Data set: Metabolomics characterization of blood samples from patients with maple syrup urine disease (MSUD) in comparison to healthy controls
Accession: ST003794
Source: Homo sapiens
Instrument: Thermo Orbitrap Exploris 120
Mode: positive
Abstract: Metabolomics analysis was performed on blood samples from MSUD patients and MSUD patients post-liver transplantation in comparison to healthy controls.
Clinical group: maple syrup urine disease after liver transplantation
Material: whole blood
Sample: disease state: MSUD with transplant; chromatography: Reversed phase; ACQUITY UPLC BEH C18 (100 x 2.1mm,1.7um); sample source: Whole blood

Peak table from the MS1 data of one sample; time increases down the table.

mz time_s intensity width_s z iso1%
632.285 99 3.9e5 2 - -
230.175 99 1.4e6 2 - -
674.296 99 1.3e6 3 1 39
612.315 99 1.1e6 3 - -
784.605 99 9.8e5 2 - -
564.258 99 9.5e5 5 - -
492.237 99 8.5e5 2 - -
530.217 99 7.3e5 3 - -
501.201 99 7.2e5 2 - -
156.102 99 6.6e5 2 - -
900.457 99 6.2e5 2 - -
171.138 99 5.9e5 2 - -
341.166 99 5.4e5 2 - -
628.274 99 5.3e5 2 - -
606.304 99 5.2e5 5 - -
690.291 99 5.0e5 2 - -
716.307 99 3.9e5 2 - -
276.126 100 1.5e6 2 - -
676.312 100 1.3e6 3 1 36
634.301 100 1.3e6 3 - -
582.268 100 1.2e6 4 - -
448.211 100 1.1e6 3 - -
248.131 100 1.1e6 3 - -
610.336 100 1.1e6 5 1 44
592.289 100 9.8e5 5 - -
706.322 100 9.2e5 3 - -
567.276 100 8.7e5 5 - -
387.220 100 8.5e5 2 - -
624.315 100 8.4e5 4 - -
590.273 100 7.3e5 5 - -
449.214 100 7.3e5 4 - -
678.328 100 7.1e5 2 - -
608.284 100 6.7e5 4 - -
595.348 100 6.3e5 2 - -
612.351 100 6.1e5 2 - -
656.286 100 4.8e5 3 - -
111.519 100 4.8e5 6 - -
636.317 100 4.7e5 2 - -
488.206 100 4.7e5 2 - -
203.085 100 4.2e5 7 - -
516.237 100 4.2e5 5 - -
370.199 100 3.9e5 2 - -
904.542 100 1.4e6 2 - -
784.406 100 1.1e6 3 - -
784.539 100 1.1e6 2 - -
528.293 100 1.1e6 3 - -
534.248 100 9.7e5 5 - -
610.300 100 7.8e5 4 - -
905.390 100 7.7e5 2 - -
574.243 100 6.3e5 3 - -
562.243 100 4.5e5 2 - -
244.191 100 1.6e6 3 - -
187.079 100 1.2e6 3 - -
102.034 100 7.0e5 9 - -
315.080 100 5.8e5 7 - -
310.201 100 5.4e5 2 - -
546.247 100 4.5e5 3 - -
596.320 100 1.1e6 4 - -
569.292 100 7.0e5 5 - -
500.207 100 5.1e5 3 - -
486.227 100 4.3e5 2 - -
216.105 100 4.3e5 2 - -
129.055 100 4.1e5 2 - -
690.327 100 3.9e5 4 - -
401.189 101 8.6e5 3 2 45
422.213 101 4.1e5 2 - -
123.055 101 4.0e5 7 - -
572.263 101 5.1e5 5 - -
592.325 101 1.3e6 7 - -
594.304 101 1.2e6 5 1 41
660.317 101 9.8e5 3 1 39
464.242 101 8.5e5 3 - -
620.322 101 6.7e5 4 - -
194.115 101 6.0e5 3 - -
155.107 101 5.1e5 4 - -
553.297 101 4.4e5 5 - -
610.263 101 4.4e5 5 - -
462.226 101 3.8e5 2 - -
474.676 101 3.7e5 2 - -
565.261 101 3.3e5 2 - -
173.117 101 3.2e5 1 - -
365.241 101 3.1e5 2 - -
206.081 101 3.1e5 2 - -
135.081 101 9.4e5 3 - -
476.242 101 9.0e5 4 - -
474.227 101 7.2e5 4 - -
384.215 101 6.5e5 3 - -
251.185 101 5.5e5 2 - -
169.086 101 5.3e5 8 - -
457.241 101 3.9e5 2 - -
594.341 102 9.9e5 6 - -
301.118 102 7.6e5 3 - -
933.178 102 5.8e5 4 - -
213.112 102 4.2e5 6 - -
273.167 102 4.1e5 2 - -
316.175 102 3.3e5 7 - -
480.201 102 3.0e5 2 - -
337.105 102 5.6e5 4 - -
240.087 102 3.9e5 2 - -
283.154 102 3.0e5 1 - -
